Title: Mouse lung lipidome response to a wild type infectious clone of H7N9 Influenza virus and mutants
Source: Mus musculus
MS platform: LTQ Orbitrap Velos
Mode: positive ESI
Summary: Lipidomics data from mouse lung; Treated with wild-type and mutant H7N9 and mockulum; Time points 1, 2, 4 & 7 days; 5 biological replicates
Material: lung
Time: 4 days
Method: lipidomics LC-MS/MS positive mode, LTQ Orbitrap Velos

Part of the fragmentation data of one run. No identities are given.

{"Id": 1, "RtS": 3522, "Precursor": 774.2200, "mz_array": [184.033,207.017,237.053,311.095,355.102,371.117,385.142,429.091,459.131,503.100,632.656,633.640,650.632,731.551], "intensity_array": [43,9,100,16,12,16,9,10,5,5,17,8,21,19]}

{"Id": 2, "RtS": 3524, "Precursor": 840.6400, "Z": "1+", "mz_array": [184.015,185.006,655.678], "intensity_array": [100,18,4]}

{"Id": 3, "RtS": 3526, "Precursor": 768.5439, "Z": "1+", "mz_array": [627.574,709.532,710.258,725.539], "intensity_array": [100,94,5,25]}

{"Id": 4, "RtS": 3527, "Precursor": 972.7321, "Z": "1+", "mz_array": [602.781,630.632,648.684,716.671,792.699,797.708,801.751,810.728,829.006,891.921,906.834,909.835,911.211,912.689,914.764,927.800,954.745,955.990], "intensity_array": [5,20,11,11,6,5,5,10,6,5,6,13,5,16,5,8,100,11]}

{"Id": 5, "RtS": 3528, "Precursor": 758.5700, "mz_array": [184.002,281.024,429.061,503.139,574.520,575.502,617.610,681.166,697.536,698.566,699.531], "intensity_array": [100,6,4,6,8,4,13,8,5,54,45]}

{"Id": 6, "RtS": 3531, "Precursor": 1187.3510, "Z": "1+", "mz_array": [342.047,586.740,623.460,742.735,756.731,809.800,849.517,896.039,923.667,960.749,1019.087,1029.067,1070.612,1082.787,1091.856,1114.000,1125.398,1171.144], "intensity_array": [33,33,38,70,100,55,62,67,40,82,37,51,32,51,48,33,54,59]}

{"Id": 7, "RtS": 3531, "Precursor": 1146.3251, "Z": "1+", "mz_array": [281.082,340.998,355.102,356.071,371.187,429.096,430.152,445.200,503.142,504.190,1110.437,1112.194], "intensity_array": [7,7,21,8,7,26,14,5,11,8,5,100]}

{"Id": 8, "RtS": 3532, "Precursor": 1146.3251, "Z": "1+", "mz_array": [266.968,281.003,324.988,340.993,355.055,371.072,429.087,445.095,503.094,577.068,1109.759,1110.701,1111.311], "intensity_array": [5,13,4,13,43,10,55,7,17,7,8,20,100]}

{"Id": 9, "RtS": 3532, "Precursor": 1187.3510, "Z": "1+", "mz_array": [473.233,525.477,658.726,760.627,850.726,872.825,898.989,959.679,1048.223,1058.232,1079.915,1118.803,1122.491,1127.861,1130.932,1152.161,1169.201,1170.110], "intensity_array": [44,31,27,65,39,96,46,33,40,29,28,64,27,50,56,31,100,77]}

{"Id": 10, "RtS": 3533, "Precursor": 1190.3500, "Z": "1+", "mz_array": [539.454,613.452,747.525,785.401,830.937,871.333,890.272,890.884,921.364,1006.548,1013.993,1028.797,1059.692,1113.799,1131.893,1145.457,1171.942,1172.904], "intensity_array": [30,60,28,54,62,45,46,26,34,25,27,37,36,42,43,42,100,79]}

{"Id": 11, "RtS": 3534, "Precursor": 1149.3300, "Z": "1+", "mz_array": [282.070,283.330,341.063,342.035,355.206,356.152,357.125,429.144,430.173,431.189,432.169,503.266,504.257,505.220,1097.957,1112.649,1113.664,1114.390], "intensity_array": [6,5,11,11,16,14,11,20,20,15,8,6,6,7,6,8,33,100]}

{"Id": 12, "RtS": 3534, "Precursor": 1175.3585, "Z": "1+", "mz_array": [266.992,281.043,325.186,341.085,355.044,356.114,357.105,371.010,429.046,430.063,431.021,445.165,446.215,503.132,505.133,579.201,1112.610,1113.432], "intensity_array": [10,18,11,34,100,35,23,34,83,36,61,13,14,18,20,11,10,58]}

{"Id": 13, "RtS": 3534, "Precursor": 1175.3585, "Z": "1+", "mz_array": [267.030,281.004,324.896,340.975,342.059,355.081,356.068,371.017,372.147,429.096,430.147,445.198,446.230,503.177,504.239,577.186,1111.196,1112.415], "intensity_array": [7,28,19,31,12,71,30,16,15,100,49,15,12,27,16,10,14,39]}

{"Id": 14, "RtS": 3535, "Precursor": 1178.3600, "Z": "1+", "mz_array": [281.061,341.077,355.196,356.110,357.053,371.047,372.003,429.178,430.122,431.094,432.252,447.300,503.282,505.162,507.224,1099.381,1115.308,1159.919], "intensity_array": [20,24,69,53,67,20,17,39,45,100,18,22,18,20,23,25,79,17]}

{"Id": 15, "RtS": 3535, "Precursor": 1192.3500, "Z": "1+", "mz_array": [447.758,565.176,743.749,748.901,785.325,803.737,830.807,835.846,853.877,877.568,878.834,903.647,985.725,1117.101,1134.173,1144.979,1174.003,1175.147], "intensity_array": [58,56,68,44,100,78,44,56,61,63,82,54,47,78,63,45,95,79]}

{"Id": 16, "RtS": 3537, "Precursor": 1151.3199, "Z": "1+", "mz_array": [281.063,282.125,341.028,343.141,355.090,356.086,357.031,358.154,429.133,430.111,431.112,432.103,447.139,504.178,505.104,506.153,1115.672,1116.355], "intensity_array": [6,5,5,5,10,10,15,7,7,11,14,10,5,5,7,5,33,100]}

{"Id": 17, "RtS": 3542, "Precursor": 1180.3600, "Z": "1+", "mz_array": [283.105,284.002,341.094,342.134,342.957,355.145,356.064,357.024,358.101,358.988,429.020,430.136,431.155,432.171,433.103,507.218,1101.291,1117.273], "intensity_array": [25,18,22,27,19,36,33,66,19,38,24,39,65,22,36,20,37,100]}

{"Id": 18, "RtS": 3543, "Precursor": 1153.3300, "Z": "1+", "mz_array": [1137.240], "intensity_array": [100]}

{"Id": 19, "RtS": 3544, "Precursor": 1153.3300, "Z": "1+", "mz_array": [1118.312], "intensity_array": [100]}

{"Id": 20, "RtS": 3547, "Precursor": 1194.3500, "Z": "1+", "mz_array": [292.104,417.154,597.292,605.534,697.284,749.865,752.682,762.860,785.498,813.772,833.963,854.781,973.195,1045.090,1093.889,1176.731,1178.324,1179.590], "intensity_array": [57,63,39,38,42,41,67,43,52,100,38,90,92,60,44,56,93,44]}

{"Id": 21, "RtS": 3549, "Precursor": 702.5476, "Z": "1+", "mz_array": [339.277,364.231,364.869,390.284,684.597], "intensity_array": [27,100,6,17,20]}

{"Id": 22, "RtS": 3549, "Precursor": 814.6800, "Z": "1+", "mz_array": [125.000,184.073,185.077,186.078], "intensity_array": [4,100,21,12]}

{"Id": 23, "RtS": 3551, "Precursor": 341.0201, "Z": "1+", "mz_array": [324.987,341.018], "intensity_array": [54,100]}

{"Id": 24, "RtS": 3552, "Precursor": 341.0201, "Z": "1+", "mz_array": [266.314,267.158,280.210,281.184,285.287,295.185,299.239,305.289,322.185,323.221,324.958,325.903], "intensity_array": [5,5,7,14,14,8,10,6,18,26,100,7]}

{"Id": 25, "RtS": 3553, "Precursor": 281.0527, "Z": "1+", "mz_array": [113.154,123.043,151.082,163.142,169.069,179.082,193.115,205.263,207.123,221.160,223.240,235.186,239.160,245.227,253.175,262.275,263.196,264.120], "intensity_array": [6,10,5,5,5,4,4,4,12,12,5,11,7,14,5,6,100,11]}

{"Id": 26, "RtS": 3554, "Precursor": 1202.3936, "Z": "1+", "mz_array": [725.638,784.687,785.710,796.784,810.704,811.776,830.713,834.878,842.559,858.017,916.452,1024.272,1071.426,1099.103,1143.303,1170.962,1184.915,1186.101], "intensity_array": [31,69,46,32,37,34,41,30,30,38,49,30,35,32,50,34,100,52]}

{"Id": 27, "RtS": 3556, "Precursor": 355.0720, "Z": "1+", "mz_array": [103.058,104.045,175.078,176.148,266.959,284.984,336.241,337.207,338.214,339.114], "intensity_array": [96,7,64,8,100,5,5,37,6,6]}

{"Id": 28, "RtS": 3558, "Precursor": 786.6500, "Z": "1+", "mz_array": [184.020,185.005,726.541,727.534,768.753], "intensity_array": [100,9,22,29,11]}

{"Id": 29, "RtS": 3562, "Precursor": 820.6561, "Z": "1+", "mz_array": [183.987,635.618,637.600,678.480,679.592,680.434,756.991,757.801,759.625,760.586,761.593,762.630,771.063,775.716,776.616,777.585,778.599,802.556], "intensity_array": [75,17,5,16,100,5,5,6,5,57,89,76,5,6,17,55,6,32]}

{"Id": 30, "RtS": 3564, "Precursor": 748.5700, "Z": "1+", "mz_array": [184.007,184.988,185.983,364.269,385.242,605.549,606.616,607.572,624.639,730.458,748.578], "intensity_array": [100,15,7,28,10,7,8,56,29,4,5]}

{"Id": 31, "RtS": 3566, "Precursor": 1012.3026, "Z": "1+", "mz_array": [267.033,281.011,341.027,355.071,361.204,371.135,429.054,445.163,503.189,519.227,900.516,955.364,956.534,962.688,963.355,976.586,977.428,995.156], "intensity_array": [7,19,15,26,5,12,55,6,58,7,9,10,62,24,100,7,24,10]}

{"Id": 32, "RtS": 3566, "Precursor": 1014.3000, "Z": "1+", "mz_array": [281.121,282.093,283.126,343.062,355.030,356.177,429.176,430.164,431.187,503.118,504.010,504.998,784.667,810.688,965.275,979.417,995.923,996.702], "intensity_array": [14,11,12,13,31,16,28,18,24,20,28,24,15,12,100,25,11,13]}

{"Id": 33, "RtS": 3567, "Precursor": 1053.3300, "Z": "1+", "mz_array": [265.015,430.018,445.101,491.346,651.645,714.294,725.289,745.734,785.059,855.125,923.060,937.992,965.316,973.470,993.000,994.229,1017.664,1021.477], "intensity_array": [49,62,27,69,31,57,34,35,50,33,75,46,27,35,39,49,100,31]}

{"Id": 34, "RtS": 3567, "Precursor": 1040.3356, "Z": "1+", "mz_array": [266.998,281.023,282.023,341.017,342.073,355.076,356.141,371.180,372.103,429.058,430.145,445.178,503.077,504.156,963.505,964.306,978.292,1022.885], "intensity_array": [15,36,18,20,10,60,22,23,12,100,72,19,68,71,24,39,45,13]}

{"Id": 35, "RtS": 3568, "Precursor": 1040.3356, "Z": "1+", "mz_array": [250.995,266.992,281.054,325.082,340.990,355.025,371.078,415.093,429.104,445.145,503.080,519.129,962.347,963.339,977.311,1023.022], "intensity_array": [5,7,53,11,34,75,24,7,100,20,91,17,6,54,25,5]}

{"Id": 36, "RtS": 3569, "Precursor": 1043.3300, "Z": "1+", "mz_array": [280.985,281.993,343.062,355.137,356.139,372.189,429.172,430.094,431.040,432.192,446.172,503.236,504.234,505.129,506.211,965.243,966.243,980.395], "intensity_array": [79,26,33,49,44,20,68,64,100,35,20,35,46,60,43,34,96,61]}

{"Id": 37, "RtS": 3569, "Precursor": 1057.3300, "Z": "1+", "mz_array": [284.114,433.327,457.321,504.270,522.094,624.370,634.806,784.653,848.230,856.634,909.044,909.737,939.957,972.634,997.889,1024.307,1036.162,1039.036], "intensity_array": [34,100,63,38,33,37,35,38,42,35,40,34,61,45,43,38,54,90]}

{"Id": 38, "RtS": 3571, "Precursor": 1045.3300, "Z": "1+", "mz_array": [281.029,282.970,355.168,356.103,357.029,358.023,429.035,429.984,431.109,432.078,433.134,504.220,505.117,506.073,507.124,967.547,968.341,982.291], "intensity_array": [31,47,37,25,36,32,29,48,76,68,33,42,67,65,40,44,100,52]}

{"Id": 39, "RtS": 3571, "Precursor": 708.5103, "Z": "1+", "mz_array": [184.073,439.203,495.266,551.329,607.391,663.454], "intensity_array": [16,6,78,100,52,9]}

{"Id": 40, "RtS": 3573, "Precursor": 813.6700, "mz_array": [184.013,184.992,186.003,628.640,753.600,754.630,794.726,795.668], "intensity_array": [100,22,6,12,25,14,6,18]}

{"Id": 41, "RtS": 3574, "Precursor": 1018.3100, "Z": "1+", "mz_array": [969.345], "intensity_array": [100]}

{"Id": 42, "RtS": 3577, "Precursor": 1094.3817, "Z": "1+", "mz_array": [369.141,445.093,476.414,624.199,680.364,715.121,784.572,810.979,833.467,912.255,931.751,978.544,1005.934,1034.100,1050.374,1062.654,1075.965,1076.890], "intensity_array": [28,21,22,26,23,38,44,29,38,40,38,32,31,100,28,27,39,88]}

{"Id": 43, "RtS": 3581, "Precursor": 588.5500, "mz_array": [262.239,313.264,314.268,315.269,326.258,525.476,553.570,558.651,570.613,571.516], "intensity_array": [69,24,53,38,7,6,88,15,100,75]}

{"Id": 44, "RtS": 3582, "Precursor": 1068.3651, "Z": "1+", "mz_array": [710.412,754.997,772.768,810.658,837.752,905.947,938.152,970.982,992.706,1005.432,1008.041,1009.812,1012.454,1031.522,1037.211,1042.037,1049.649,1051.238], "intensity_array": [30,38,36,32,45,34,31,36,31,47,35,32,40,56,62,37,100,48]}

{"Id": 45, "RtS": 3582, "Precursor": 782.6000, "mz_array": [184.044,389.354,390.323,391.334,392.324,393.318,394.314,599.551,641.654,722.616,723.557,763.648,764.638], "intensity_array": [15,16,28,20,52,68,33,12,37,39,100,7,23]}

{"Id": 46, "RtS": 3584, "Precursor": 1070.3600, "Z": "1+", "mz_array": [355.087,446.264,548.296,632.623,785.280,789.618,831.866,848.620,860.416,861.210,940.372,949.920,954.870,994.613,1007.093,1010.708,1052.399,1053.120], "intensity_array": [20,25,21,18,23,23,21,31,35,28,24,18,22,18,30,21,100,70]}

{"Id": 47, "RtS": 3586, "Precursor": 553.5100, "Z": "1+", "mz_array": [123.064,124.034,125.097,137.070,138.072,151.072,165.152,221.163,222.167,239.183,240.195,241.189,553.518], "intensity_array": [6,3,2,5,3,3,2,4,5,46,44,4,100]}

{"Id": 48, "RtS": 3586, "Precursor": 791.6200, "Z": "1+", "mz_array": [184.073,185.077,186.078], "intensity_array": [100,33,21]}

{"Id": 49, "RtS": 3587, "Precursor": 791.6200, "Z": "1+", "mz_array": [183.973,184.955,185.960,650.551,732.590,748.510], "intensity_array": [100,39,25,9,4,13]}

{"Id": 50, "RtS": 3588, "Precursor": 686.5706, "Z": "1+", "mz_array": [149.045,221.084,223.080,225.043,239.095,285.010,341.018,341.305,342.019,343.016,355.070,356.071,357.068,359.029,360.029,361.026,429.088,431.087], "intensity_array": [54,54,18,40,26,27,58,50,37,63,48,32,59,83,51,100,20,45]}

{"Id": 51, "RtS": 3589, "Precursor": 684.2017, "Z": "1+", "mz_array": [149.045,167.056,221.085,223.064,225.043,239.095,266.999,281.052,285.010,299.062,341.018,355.070,359.029,400.985,418.996,429.089,475.004], "intensity_array": [30,5,38,6,30,18,4,13,21,17,68,62,100,12,6,34,6]}

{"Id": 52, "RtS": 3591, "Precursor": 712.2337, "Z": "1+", "mz_array": [266.265,281.043,294.292,355.141,429.113,439.315,453.483,551.557,565.648,579.593,587.585,591.785,593.177,613.628,667.523,693.837,694.647,695.405], "intensity_array": [46,4,19,6,19,100,8,72,5,5,6,4,23,6,18,7,10,11]}

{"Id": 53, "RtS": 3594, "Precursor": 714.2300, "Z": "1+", "mz_array": [267.300,378.329,429.190,431.254,439.406,440.430,441.427,497.607,579.339,582.595,595.368,602.612,654.671,669.625,679.789,695.901,696.914,697.529], "intensity_array": [35,30,36,100,24,21,24,26,27,23,35,31,25,40,24,31,81,54]}

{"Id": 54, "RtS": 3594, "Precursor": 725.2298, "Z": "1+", "mz_array": [95.086,120.967,146.982,164.008,362.280,441.239,542.492,579.535,583.518,600.569,601.515,666.484], "intensity_array": [5,13,100,8,5,6,17,31,4,7,25,9]}

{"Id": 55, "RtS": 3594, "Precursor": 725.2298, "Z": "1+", "mz_array": [361.341,362.328,364.269,365.312,579.668,600.627,601.563,627.629,666.561,680.533,681.522,682.611,707.695], "intensity_array": [5,9,25,12,12,19,100,9,12,8,16,9,6]}

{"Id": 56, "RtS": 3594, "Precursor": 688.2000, "mz_array": [149.045,221.084,223.080,225.043,343.016,344.016,345.014,356.071,357.068,358.068,359.035,360.029,361.026,362.026,363.024,431.088,432.088,433.085], "intensity_array": [33,38,32,27,66,28,24,26,82,31,37,37,100,40,40,53,40,54]}

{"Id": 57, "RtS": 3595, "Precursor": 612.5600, "mz_array": [149.045,221.084,222.085,223.082,239.095,281.050,283.049,285.012,287.010,300.059,301.058,313.273,339.289,355.070,356.071,357.068,417.036,577.518], "intensity_array": [12,21,7,12,10,9,7,10,7,8,10,27,21,62,39,100,12,19]}

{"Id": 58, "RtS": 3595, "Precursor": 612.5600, "mz_array": [313.279,339.300,355.083,356.085,357.068,577.605,594.876,595.607], "intensity_array": [73,69,10,7,19,77,10,100]}

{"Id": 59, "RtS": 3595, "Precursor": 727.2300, "mz_array": [363.373,364.327,365.302,453.382,454.375,551.595,552.610,586.573,601.625,602.591,603.741,629.643,667.603,668.696,683.589,684.633,709.003,709.859], "intensity_array": [15,31,20,25,27,19,27,20,21,100,74,35,31,15,99,56,24,22]}

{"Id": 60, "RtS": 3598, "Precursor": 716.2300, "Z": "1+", "mz_array": [184.017,283.292,309.315,310.984,339.337,353.327,356.154,364.247,371.147,378.330,431.163,434.424,575.587,653.339,655.625,697.746,698.682,699.588], "intensity_array": [53,10,16,10,33,10,18,40,19,100,17,11,86,11,12,33,40,30]}

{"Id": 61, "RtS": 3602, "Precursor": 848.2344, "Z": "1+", "mz_array": [183.994,206.983,236.988,281.036,311.054,355.015,370.999,385.066,429.148,445.195,459.102,503.094,519.098,533.251,706.676,707.703,789.612,804.683], "intensity_array": [6,8,100,5,14,13,14,6,6,10,7,5,6,4,5,12,4,5]}

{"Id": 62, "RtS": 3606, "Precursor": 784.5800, "mz_array": [601.609,643.688,724.876,725.586,726.425], "intensity_array": [14,9,12,100,4]}

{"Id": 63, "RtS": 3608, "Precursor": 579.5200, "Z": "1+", "mz_array": [135.035,136.056,239.217,240.209,241.213,247.256,248.235,249.205,265.266,266.236,267.238,313.256,314.285,315.295,321.356,322.282,323.267,505.517], "intensity_array": [11,9,41,42,12,21,25,12,73,100,37,10,18,12,14,19,11,12]}

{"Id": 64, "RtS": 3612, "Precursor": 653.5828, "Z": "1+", "mz_array": [297.256,311.251,313.306,341.337,353.427,355.272,356.233,371.307,379.356,380.251,548.513,576.608,579.516,590.734,597.634,608.518,635.507,636.582], "intensity_array": [23,18,21,24,17,99,68,16,53,70,39,68,15,18,15,35,100,60]}

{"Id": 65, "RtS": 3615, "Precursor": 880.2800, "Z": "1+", "mz_array": [163.060,237.079,238.080,239.076,311.098], "intensity_array": [5,100,25,22,5]}

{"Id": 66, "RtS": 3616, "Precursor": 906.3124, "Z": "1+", "mz_array": [237.015,311.154,341.022,355.123,429.197,504.561,538.475,607.249,689.687,758.442,824.704,829.202,845.675,846.561,888.829], "intensity_array": [8,4,7,10,17,4,5,6,5,5,8,100,6,6,13]}

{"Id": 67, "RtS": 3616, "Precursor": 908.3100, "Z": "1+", "mz_array": [355.025,357.133,429.076,430.293,431.173,445.136,609.703,750.871,809.854,813.357,829.490,830.413,831.330,848.553,862.721,872.574,889.793,890.784], "intensity_array": [5,5,8,7,6,15,5,5,5,7,5,11,100,11,8,10,12,23]}

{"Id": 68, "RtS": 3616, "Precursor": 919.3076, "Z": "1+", "mz_array": [571.313,615.639,635.336,654.550,678.401,713.684,757.503,785.929,833.884,834.717,840.909,841.709,859.708,860.621,861.584,875.486,900.786,901.663], "intensity_array": [23,34,30,36,23,47,55,86,43,100,25,40,42,28,83,38,34,82]}

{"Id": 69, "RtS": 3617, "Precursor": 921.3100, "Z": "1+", "mz_array": [283.196,305.850,453.353,514.521,619.464,624.697,661.564,785.681,798.871,810.666,826.775,836.595,847.590,861.622,862.850,885.528,902.852,903.914], "intensity_array": [14,13,20,17,17,21,23,59,22,100,14,21,15,54,16,28,29,53]}

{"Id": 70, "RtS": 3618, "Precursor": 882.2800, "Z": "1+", "mz_array": [163.060,237.079,238.080,239.076,240.078,241.073,311.098], "intensity_array": [4,100,44,57,11,5,4]}

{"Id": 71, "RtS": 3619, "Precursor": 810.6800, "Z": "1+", "mz_array": [146.982,184.073,264.269,605.550,627.531,751.522], "intensity_array": [52,100,4,24,35,11]}

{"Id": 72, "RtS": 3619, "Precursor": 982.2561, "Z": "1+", "mz_array": [221.055,250.922,265.073,266.971,281.005,297.036,325.019,341.000,355.073,355.883,371.087,415.040,429.111,433.295,445.092,503.204,519.182,964.240], "intensity_array": [6,6,6,29,60,16,10,51,74,7,89,7,56,9,100,10,25,11]}

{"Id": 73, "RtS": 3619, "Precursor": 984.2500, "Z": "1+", "mz_array": [267.012,280.967,281.992,283.100,340.972,343.109,355.091,356.127,357.156,371.107,372.194,373.172,429.164,430.107,445.112,446.100,447.212,519.162], "intensity_array": [54,76,30,45,60,29,75,47,81,100,40,62,41,27,78,53,75,27]}

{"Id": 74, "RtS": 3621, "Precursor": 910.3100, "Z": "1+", "mz_array": [237.135,282.887,305.932,504.454,535.527,626.324,628.529,649.705,650.646,801.190,808.747,832.507,833.331,850.656,851.699,861.360,891.757,892.707], "intensity_array": [25,29,65,17,12,10,14,45,51,18,11,26,100,19,14,10,14,51]}
